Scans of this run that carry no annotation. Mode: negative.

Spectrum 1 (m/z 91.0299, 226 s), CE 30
m/e	Abund
50.0024	1
60.0160	3
61.0192	3
73.0192	4
89.0141	2
91.0298	100

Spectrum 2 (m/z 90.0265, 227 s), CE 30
m/e	Abund
72.0160	5
90.0266	100

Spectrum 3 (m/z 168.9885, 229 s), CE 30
m/e	Abund
82.0289	1
85.0396	2
95.9802	1
99.8733	1
108.0447	1
110.0240	1
125.0960	2
127.0504	1
151.0501	1
168.9886	100

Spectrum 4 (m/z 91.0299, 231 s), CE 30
m/e	Abund
50.0023	1
60.0159	1
61.0195	1
73.0193	3
89.0142	2
91.0298	100

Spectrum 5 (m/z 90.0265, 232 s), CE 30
m/e	Abund
72.0161	5
90.0266	100

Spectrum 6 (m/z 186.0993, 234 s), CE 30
m/e	Abund
59.0127	8
60.0189	53
61.0252	100
72.0189	21
73.0252	31
74.0314	11
91.0357	15
92.0420	14
93.0483	9
104.0420	5
105.0484	7
117.0484	9
124.0654	15
125.0961	24

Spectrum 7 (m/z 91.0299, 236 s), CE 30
m/e	Abund
50.0024	2
59.0083	1
59.0127	1
60.0160	7
60.0189	3
61.0194	6
73.0193	5
73.9953	1
74.9988	1
89.0144	2
91.0298	100

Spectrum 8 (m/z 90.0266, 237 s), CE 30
m/e	Abund
60.0160	17
72.0159	9
90.0266	100

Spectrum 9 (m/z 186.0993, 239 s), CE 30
m/e	Abund
59.0127	7
60.0189	54
61.0252	100
72.0189	19
73.0252	33
74.0315	10
88.0393	15
89.0232	6
89.0536	5
91.0358	19
92.0420	14
93.0484	10
104.0420	6
105.0485	8
117.0487	8
124.0652	16
125.0962	44

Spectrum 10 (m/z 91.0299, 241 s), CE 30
m/e	Abund
50.0025	2
60.0190	1
73.0192	3
89.0144	2
91.0298	100

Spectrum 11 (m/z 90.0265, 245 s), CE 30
m/e	Abund
64.9932	9
90.0266	100

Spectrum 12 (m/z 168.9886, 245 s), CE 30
m/e	Abund
71.0125	1
85.0395	1
95.9806	1
97.0646	1
98.0237	1
121.9949	1
123.0554	2
125.0961	3
127.0499	2
142.0401	1
150.9880	1
151.0503	1
168.9886	100

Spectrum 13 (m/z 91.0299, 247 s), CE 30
m/e	Abund
50.0024	2
64.0180	1
73.0193	3
89.0142	2
91.0297	100

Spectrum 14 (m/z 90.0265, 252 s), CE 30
m/e	Abund
58.9564	11
81.9303	9
90.0267	100

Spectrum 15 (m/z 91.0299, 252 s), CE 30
m/e	Abund
50.0025	5
50.0047	1
73.0194	2
76.9396	1
89.0144	2
91.0297	100

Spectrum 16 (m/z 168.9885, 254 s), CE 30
m/e	Abund
59.0126	5
87.0077	14
87.0439	5
88.0392	70
97.0648	4
123.0798	3
125.0958	3
127.0501	3
150.9882	5
168.9886	100

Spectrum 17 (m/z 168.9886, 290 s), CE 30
m/e	Abund
71.0127	4
78.9578	100
96.9684	31
150.9700	5
168.9893	72

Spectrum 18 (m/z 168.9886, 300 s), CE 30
m/e	Abund
71.0127	3
78.9578	67
96.9684	9
150.9695	4
168.9889	100

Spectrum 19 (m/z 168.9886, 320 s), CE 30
m/e	Abund
78.9578	37
96.9685	3
125.0962	2
150.9695	3
168.9889	100

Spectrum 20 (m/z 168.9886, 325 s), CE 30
m/e	Abund
57.0334	1
59.0128	1
77.0143	3
78.9578	12
95.9808	1
98.0237	1
124.0541	1
125.0597	1
125.0959	2
127.0498	1
150.9692	1
168.9887	100

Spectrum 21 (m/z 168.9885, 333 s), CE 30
m/e	Abund
57.0333	1
59.9530	1
77.0147	1
78.9578	9
96.9685	1
97.0643	1
125.0601	1
125.0962	3
150.9693	1
150.9877	1
168.9887	100

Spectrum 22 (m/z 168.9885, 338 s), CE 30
m/e	Abund
77.0144	1
78.9579	6
95.9805	1
97.0647	1
125.0603	1
125.0958	2
136.0967	1
150.9692	1
168.9887	100

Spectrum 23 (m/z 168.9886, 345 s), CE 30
m/e	Abund
77.0142	1
78.9579	6
97.0649	1
125.0961	2
150.9700	2
150.9886	1
168.9888	100

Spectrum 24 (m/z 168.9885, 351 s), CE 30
m/e	Abund
59.0126	1
67.9465	1
77.0143	1
78.9577	4
96.9584	1
125.0594	1
125.0961	2
150.9692	1
168.9887	100

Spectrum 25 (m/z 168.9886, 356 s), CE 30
m/e	Abund
51.9154	1
57.0333	1
71.0127	1
77.0141	1
78.9577	4
96.9588	1
97.0645	1
100.1313	1
125.0602	1
125.0705	1
125.0959	2
127.0506	1
150.9694	2
168.9887	100

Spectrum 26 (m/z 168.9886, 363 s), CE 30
m/e	Abund
57.0334	1
59.0126	1
77.0140	1
78.9580	3
97.0648	1
125.0595	1
125.0962	2
150.9696	3
150.9877	1
168.9888	100

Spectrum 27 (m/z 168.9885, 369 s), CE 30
m/e	Abund
59.0126	1
77.0142	1
78.9579	2
96.9588	1
97.0645	1
119.0755	1
125.0604	1
125.0963	2
150.9686	4
168.9888	100

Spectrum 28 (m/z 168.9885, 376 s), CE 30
m/e	Abund
59.0128	1
68.9362	1
77.0146	1
78.9579	2
95.9760	1
95.9814	1
96.9587	1
125.0601	1
125.0711	1
125.0963	3
150.9685	3
168.9888	100

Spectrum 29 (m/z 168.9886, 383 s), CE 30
m/e	Abund
59.0127	1
77.0145	1
78.9581	1
96.9589	1
97.0641	1
98.0238	1
107.1435	1
125.0960	2
150.9688	3
168.9888	100

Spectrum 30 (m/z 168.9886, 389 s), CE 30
m/e	Abund
77.0143	1
78.0757	1
78.9580	2
91.0088	1
95.9811	1
96.9591	1
97.0643	1
125.0603	1
125.0960	2
127.0503	1
150.9686	3
150.9883	1
168.9888	100

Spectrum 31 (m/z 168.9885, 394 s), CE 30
m/e	Abund
59.0128	1
77.0143	1
78.9578	2
95.9784	1
96.9591	1
98.0238	1
125.0600	1
125.0962	2
127.0498	1
150.9688	3
152.1196	1
168.9888	100

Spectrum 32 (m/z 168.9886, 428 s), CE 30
m/e	Abund
59.0125	1
95.9807	1
125.0602	1
125.0962	2
126.9875	3
127.0502	1
136.0621	1
150.9693	2
150.9882	1
168.9887	100

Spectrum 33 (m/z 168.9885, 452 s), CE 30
m/e	Abund
59.0127	1
78.9581	1
96.9588	1
125.0602	1
125.0694	1
125.0962	3
126.9876	3
139.9837	1
150.9692	3
168.9888	100

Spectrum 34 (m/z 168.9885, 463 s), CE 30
m/e	Abund
78.9580	1
95.9791	1
96.9587	1
104.0894	1
125.0081	1
125.0965	2
126.9877	2
126.9971	1
134.1160	1
150.9684	4
168.9887	100

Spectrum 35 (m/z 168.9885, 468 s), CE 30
m/e	Abund
59.0125	1
78.9581	1
95.9812	1
116.9090	1
125.0089	1
125.0963	3
126.9877	2
150.9680	4
150.9875	1
164.9805	1
168.9888	100

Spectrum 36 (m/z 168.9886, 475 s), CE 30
m/e	Abund
59.0127	1
60.9499	1
95.9804	1
96.9591	1
125.0960	2
126.9880	2
127.0501	1
150.9681	5
150.9883	1
168.9888	100

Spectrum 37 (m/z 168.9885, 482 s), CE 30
m/e	Abund
73.9741	1
78.9578	1
123.0807	1
125.0077	1
125.0961	2
126.9879	2
150.9689	4
168.9890	100

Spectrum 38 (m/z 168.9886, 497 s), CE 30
m/e	Abund
78.9581	1
95.9794	1
97.0646	1
101.8945	1
104.0586	1
125.0089	1
125.0604	1
125.0962	2
126.9877	3
127.0507	1
150.9684	5
150.9869	1
153.1102	1
168.9888	100

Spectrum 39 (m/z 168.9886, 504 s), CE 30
m/e	Abund
63.0226	1
95.9779	1
125.0963	2
126.9874	1
127.0503	1
150.9684	4
168.9888	100

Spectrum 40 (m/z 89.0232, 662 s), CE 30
m/e	Abund
60.0192	1
60.9918	2
71.0126	4
87.0075	2
89.0232	100

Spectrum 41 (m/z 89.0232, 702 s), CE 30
m/e	Abund
59.0125	3
60.9920	1
64.9201	1
68.9501	1
71.0126	3
76.9730	1
89.0232	100

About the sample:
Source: Homo sapiens
MS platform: Thermo Q Exactive Plus Orbitrap
Preparation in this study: Cells quenched on dry ice with acidified ACN/MeOH/water plus 15N5-ADP; HILIC amide column, Q Exactive Plus, negative mode, full MS 60-900 m/z with data-dependent MS2.
Material: cultured cells
Genotype: doxycycline-inducible NRF2 knockdown (shNRF2)
Method: HILIC amide, negative mode, 1,2-13C-glucose labelling
Strain: A549
Run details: treatment: Cell Count
Dataset: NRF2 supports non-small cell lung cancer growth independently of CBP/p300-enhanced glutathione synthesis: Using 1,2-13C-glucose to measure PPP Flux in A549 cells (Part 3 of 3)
